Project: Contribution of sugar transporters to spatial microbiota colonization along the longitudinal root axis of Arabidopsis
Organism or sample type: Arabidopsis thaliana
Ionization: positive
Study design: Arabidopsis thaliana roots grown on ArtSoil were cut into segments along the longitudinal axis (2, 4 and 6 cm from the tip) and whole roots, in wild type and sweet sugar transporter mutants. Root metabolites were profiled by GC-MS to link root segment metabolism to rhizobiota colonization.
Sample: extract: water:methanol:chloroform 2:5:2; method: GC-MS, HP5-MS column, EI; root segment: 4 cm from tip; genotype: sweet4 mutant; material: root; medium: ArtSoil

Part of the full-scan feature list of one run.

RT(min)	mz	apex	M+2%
12.18	84.0	1.5e4	-
12.35	174.1	1.3e4	-
12.50	73.1	4.6e4	-
12.50	281.0	2.2e4	19
12.50	355.1	7.4e4	22
12.50	221.1	2.7e4	16
12.50	401.0	1.9e4	30
12.67	73.1	5.1e4	-
12.67	116.1	3.0e4	-
12.67	231.1	2.7e4	12
12.67	141.1	1.6e4	-
12.67	132.1	1.5e4	-
12.67	188.1	1.4e4	-
12.86	173.1	3.0e4	10
12.86	156.1	2.2e4	-
12.86	155.1	1.7e4	-
12.90	268.0	1.3e4	15
12.91	292.2	1.8e4	9
12.92	277.2	3.9e4	-
12.96	97.1	2.2e4	22
13.02	100.1	2.6e4	-
13.04	204.1	7.1e4	10
13.04	217.1	6.8e4	10
13.04	73.1	6.6e4	-
13.04	333.2	2.0e4	15
13.04	191.1	1.4e4	13
13.26	73.1	1.6e5	-
13.26	205.1	1.1e5	13
13.26	129.0	4.9e4	-
13.26	189.1	4.4e4	-
13.26	204.1	4.2e4	-
13.26	227.1	3.4e4	-
13.26	203.1	3.3e4	-
13.26	117.0	3.1e4	9
13.26	219.1	2.2e4	28
13.26	133.0	2.1e4	-
13.26	317.2	1.9e4	-
13.26	131.0	1.5e4	-
13.26	156.1	1.5e4	-
13.26	128.1	1.3e4	-
13.26	217.1	2.2e5	-
13.26	319.2	1.0e5	15
13.26	103.1	7.8e4	5
13.26	307.1	6.7e4	13
13.26	218.1	5.9e4	-
13.26	191.1	2.0e4	11
13.26	155.1	2.0e4	-
13.26	277.1	1.9e4	19
13.26	332.1	1.7e4	16
13.26	243.1	1.6e4	22
13.27	186.1	1.4e4	-
13.43	117.1	2.1e4	9
13.52	217.1	2.4e4	-
13.52	333.1	1.4e4	17
13.52	292.1	1.3e4	-
13.52	205.1	2.0e4	26
13.53	299.1	2.7e4	-
13.53	357.1	2.6e4	16
13.56	156.1	3.8e5	5
13.56	155.1	1.8e5	-
13.56	245.1	1.2e5	10
13.56	203.1	4.8e4	-
13.56	131.0	3.1e4	-
13.56	128.1	3.0e4	-
13.56	229.1	2.2e4	-
13.56	145.1	1.9e4	-
13.56	126.0	1.8e4	-
13.56	227.1	1.7e4	-
13.56	100.0	1.5e4	-
13.56	114.1	1.5e4	-
13.56	139.1	1.5e4	-
13.56	204.1	1.4e4	-
13.56	230.1	1.3e4	-
13.56	73.1	1.8e5	-
13.56	347.2	3.2e4	14
13.56	133.0	1.8e4	-
13.57	257.1	1.3e4	-
13.57	129.1	1.3e4	-
13.57	232.1	2.5e4	13
13.57	191.1	1.5e4	12
13.58	217.1	2.3e5	11
13.58	450.2	2.2e4	23
13.58	305.1	1.4e4	19
13.69	295.1	4.0e4	11
13.85	334.2	1.2e4	19
13.87	204.1	1.5e4	-
13.89	73.1	5.1e4	-
13.89	429.1	5.8e4	30
13.89	355.1	3.0e4	25
13.89	221.1	2.9e4	16
13.89	341.0	2.1e4	26
13.89	281.0	1.6e4	20
13.89	207.0	1.3e4	17
13.97	204.1	2.0e4	10
14.01	273.1	8.6e4	10
14.01	73.1	5.5e4	-
14.01	347.1	2.2e4	20
14.01	363.2	2.0e4	15
14.01	375.1	1.9e4	16
14.08	258.2	2.9e4	6
